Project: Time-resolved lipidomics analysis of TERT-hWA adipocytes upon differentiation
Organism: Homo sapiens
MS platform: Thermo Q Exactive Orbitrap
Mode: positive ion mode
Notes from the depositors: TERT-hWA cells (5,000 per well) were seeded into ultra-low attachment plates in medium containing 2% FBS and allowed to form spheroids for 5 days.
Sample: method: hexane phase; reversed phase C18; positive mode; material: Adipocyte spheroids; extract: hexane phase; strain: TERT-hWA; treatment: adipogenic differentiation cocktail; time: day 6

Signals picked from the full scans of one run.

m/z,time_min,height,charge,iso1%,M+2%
290.2330,0.85,2.2e5,-,-,-
300.2783,0.85,2.2e5,2,44,-
326.1806,0.85,2.1e5,-,-,-
252.1810,0.85,2.1e5,-,-,-
260.1860,0.85,2.0e5,-,-,-
296.1901,0.85,1.9e5,-,-,-
269.1367,0.85,1.8e5,-,-,-
306.2286,0.85,1.4e5,-,-,-
257.1363,0.85,1.1e5,-,-,-
260.1497,0.85,9.5e4,-,-,-
276.2173,0.85,9.0e4,-,-,-
284.1493,0.85,7.7e4,-,-,-
258.2068,0.85,7.7e4,-,-,-
276.1810,0.85,7.3e4,-,-,-
316.1762,0.85,6.5e4,-,-,-
308.2072,0.85,5.7e4,-,-,-
408.9198,0.85,5.4e4,-,-,-
340.9322,0.85,5.1e4,-,-,-
413.2668,0.85,4.0e4,-,-,-
311.1478,0.85,3.6e4,-,-,-
300.8958,0.90,2.2e5,-,-,-
384.2961,0.90,1.8e5,-,-,-
294.1552,0.90,1.6e5,-,-,-
278.1603,0.90,1.6e5,-,-,-
302.1592,0.90,1.5e5,-,-,-
293.1964,0.90,1.4e5,-,-,-
306.2429,0.90,1.3e5,-,-,-
280.2124,0.90,1.2e5,-,-,-
326.2538,0.90,1.2e5,-,-,-
310.2229,0.90,1.1e5,-,-,-
288.2175,0.90,1.0e5,-,-,-
262.1653,0.90,9.4e4,-,-,-
288.1810,0.90,8.4e4,-,-,-
272.2225,0.90,8.2e4,-,-,-
295.2277,0.90,8.1e4,-,-,-
293.1731,0.90,6.5e4,-,-,-
350.2543,0.90,5.8e4,-,-,-
350.2897,0.90,4.2e4,-,-,-
300.1423,0.94,2.6e5,-,-,-
266.1967,0.94,8.9e4,-,-,-
280.2485,0.94,6.0e4,-,-,-
374.2178,0.94,4.9e4,-,-,-
276.1446,0.94,2.8e4,-,-,-
550.3086,0.99,1.8e5,-,-,-
322.2588,0.99,1.6e5,-,-,-
300.2537,0.99,1.6e5,-,-,-
376.0604,0.99,1.4e5,-,-,-
277.1775,0.99,1.3e5,-,-,-
299.1832,0.99,1.2e5,-,-,-
332.2435,0.99,1.1e5,-,-,-
298.2380,0.99,9.8e4,-,-,-
251.1631,0.99,8.2e4,-,-,-
270.2067,0.99,7.6e4,-,-,-
302.1967,0.99,7.6e4,-,-,-
304.2123,0.99,6.9e4,-,-,-
294.2282,0.99,6.2e4,-,-,-
286.2381,0.99,5.9e4,-,-,-
337.2346,0.99,5.5e4,-,-,-
361.2352,0.99,4.7e4,-,-,-
352.2492,0.99,3.4e4,-,-,-
360.2010,0.99,3.4e4,-,-,-
313.1635,0.99,3.4e4,-,-,-
352.2335,0.99,3.3e4,-,-,-
266.2330,1.03,2.6e5,-,-,-
274.2744,1.03,2.6e5,-,-,-
331.0024,1.03,2.6e5,-,-,-
387.1934,1.03,2.3e5,-,-,-
271.1885,1.03,2.1e5,-,-,-
498.3949,1.03,2.1e5,-,-,-
360.0880,1.03,1.8e5,-,-,-
272.2587,1.03,1.5e5,-,-,-
384.3113,1.03,1.1e5,-,-,-
311.1855,1.03,1.0e5,-,-,-
256.1909,1.03,1.0e5,-,-,-
340.2121,1.03,1.0e5,-,-,-
332.2797,1.03,1.0e5,-,-,-
386.2542,1.03,9.5e4,-,-,-
295.1540,1.03,9.3e4,-,-,-
432.2386,1.03,9.3e4,-,-,-
304.1761,1.03,9.0e4,-,-,-
330.2641,1.03,8.5e4,-,-,-
290.2844,1.03,8.4e4,-,-,-
302.2330,1.03,8.0e4,-,-,-
288.2536,1.03,7.6e4,-,-,-
330.2278,1.03,6.7e4,-,-,-
350.2178,1.03,6.4e4,-,-,-
284.2224,1.03,6.3e4,-,-,-
253.1431,1.03,6.0e4,-,-,-
297.1692,1.03,5.7e4,-,-,-
346.2591,1.03,5.4e4,-,-,-
255.1957,1.03,5.3e4,-,-,-
376.2336,1.03,5.2e4,-,-,-
251.0005,1.03,5.0e4,-,-,-
268.1550,1.03,4.5e4,-,-,-
370.2227,1.03,4.5e4,-,-,-
277.1434,1.03,4.5e4,-,-,-
362.2172,1.03,4.4e4,-,-,-
388.2695,1.03,3.6e4,-,-,-
335.2209,1.03,3.2e4,-,-,-
254.2118,1.03,2.9e4,-,-,-
313.2363,1.03,2.8e4,-,-,-
334.1866,1.03,2.6e4,-,-,-
323.1469,1.08,2.5e5,-,-,-
346.2228,1.08,2.1e5,-,-,-
256.8210,1.08,9.0e4,-,-,-
332.2069,1.08,6.6e4,-,-,-
458.7086,1.08,6.6e4,-,-,-
259.2059,1.08,4.2e4,-,-,-
266.1391,1.08,3.9e4,-,-,-
360.2382,1.08,3.9e4,-,-,-
250.8042,1.08,3.8e4,-,-,-
306.7657,1.08,3.5e4,-,-,-
512.6734,1.08,3.3e4,-,-,-
498.6119,1.08,3.0e4,-,-,-
338.7968,1.12,1.2e5,-,-,-
282.8351,1.12,1.2e5,-,-,-
324.7352,1.12,7.8e4,-,-,-
308.7628,1.12,5.7e4,-,-,-
400.7495,1.12,4.9e4,-,-,-
572.6288,1.12,4.8e4,-,-,-
516.6675,1.12,4.8e4,-,-,-
440.6530,1.12,4.8e4,-,-,-
342.7904,1.12,4.7e4,-,-,-
406.7844,1.12,4.6e4,-,-,-
322.7383,1.12,4.6e4,-,-,-
380.6970,1.12,4.3e4,-,-,-
574.6258,1.12,3.8e4,-,-,-
424.6804,1.12,3.6e4,-,-,-
399.2299,1.12,3.3e4,-,-,-
366.7215,1.12,3.2e4,-,-,-
310.7599,1.12,3.1e4,-,-,-
348.7524,1.12,3.1e4,-,-,-
524.6259,1.12,2.9e4,-,-,-
368.8224,1.12,2.9e4,-,-,-
259.1539,1.12,2.8e4,-,-,-
368.7184,1.12,2.7e4,-,-,-
318.7739,1.12,2.7e4,-,-,-
264.7796,1.12,2.7e4,-,-,-
291.8308,1.12,2.6e4,-,-,-
280.8381,1.17,1.8e5,-,-,-
340.7937,1.17,1.2e5,-,-,-
286.2017,1.17,1.2e5,-,-,-
398.7525,1.17,9.5e4,-,-,-
456.7113,1.17,9.4e4,-,-,-
254.8240,1.17,8.1e4,-,-,-
382.6940,1.17,6.8e4,-,-,-
454.7144,1.17,6.0e4,-,-,-
514.6705,1.17,6.0e4,-,-,-
384.6911,1.17,5.8e4,-,-,-
326.7323,1.17,5.1e4,-,-,-
442.6500,1.17,4.5e4,-,-,-
290.7937,1.17,4.4e4,-,-,-
326.2328,1.17,4.2e4,-,-,-
266.7766,1.17,4.0e4,-,-,-
408.7082,1.17,3.8e4,-,-,-
353.1941,1.17,3.6e4,-,-,-
406.7111,1.17,3.2e4,-,-,-
632.5841,1.17,3.1e4,-,-,-
480.7286,1.17,3.1e4,-,-,-
518.6647,1.17,2.5e4,-,-,-
630.5875,1.17,2.4e4,-,-,-
457.2780,1.17,2.3e4,-,-,-
284.8311,1.17,2.1e4,-,-,-
342.2279,1.21,2.2e5,-,-,-
328.1336,1.21,1.8e5,-,-,-
314.2329,1.21,1.5e5,-,-,-
269.1751,1.21,1.5e5,-,-,-
314.7797,1.21,1.2e5,-,-,-
376.2699,1.21,1.0e5,-,-,-
400.2700,1.21,8.9e4,-,-,-
321.2427,1.21,8.7e4,-,-,-
312.7827,1.21,7.0e4,-,-,-
396.7556,1.21,7.0e4,-,-,-
279.1958,1.21,5.2e4,-,-,-
374.7355,1.21,4.4e4,-,-,-
466.6671,1.21,3.3e4,-,-,-
370.7415,1.21,3.1e4,-,-,-
468.6641,1.21,2.6e4,-,-,-
426.7808,1.21,2.5e4,-,-,-
370.2593,1.26,1.5e5,-,-,-
351.2493,1.26,1.3e5,-,-,-
324.2749,1.26,9.3e4,-,-,-
307.2481,1.26,8.4e4,-,-,-
315.1362,1.26,6.5e4,-,-,-
344.2437,1.26,5.9e4,-,-,-
372.7385,1.26,5.6e4,-,-,-
258.8182,1.26,5.3e4,-,-,-
430.6975,1.26,5.1e4,-,-,-
432.6946,1.26,4.6e4,-,-,-
732.5482,1.26,3.0e4,-,-,-
428.7006,1.26,2.4e4,-,-,-
464.6701,1.26,2.3e4,-,-,-
576.6222,1.26,1.9e4,-,-,-
316.2487,1.30,7.9e4,-,-,-
402.2856,1.30,5.3e4,-,-,-
422.7697,1.30,4.8e4,-,-,-
374.2544,1.30,4.1e4,-,-,-
482.7255,1.30,3.8e4,-,-,-
290.2694,1.30,3.6e4,-,-,-
350.7495,1.30,3.1e4,-,-,-
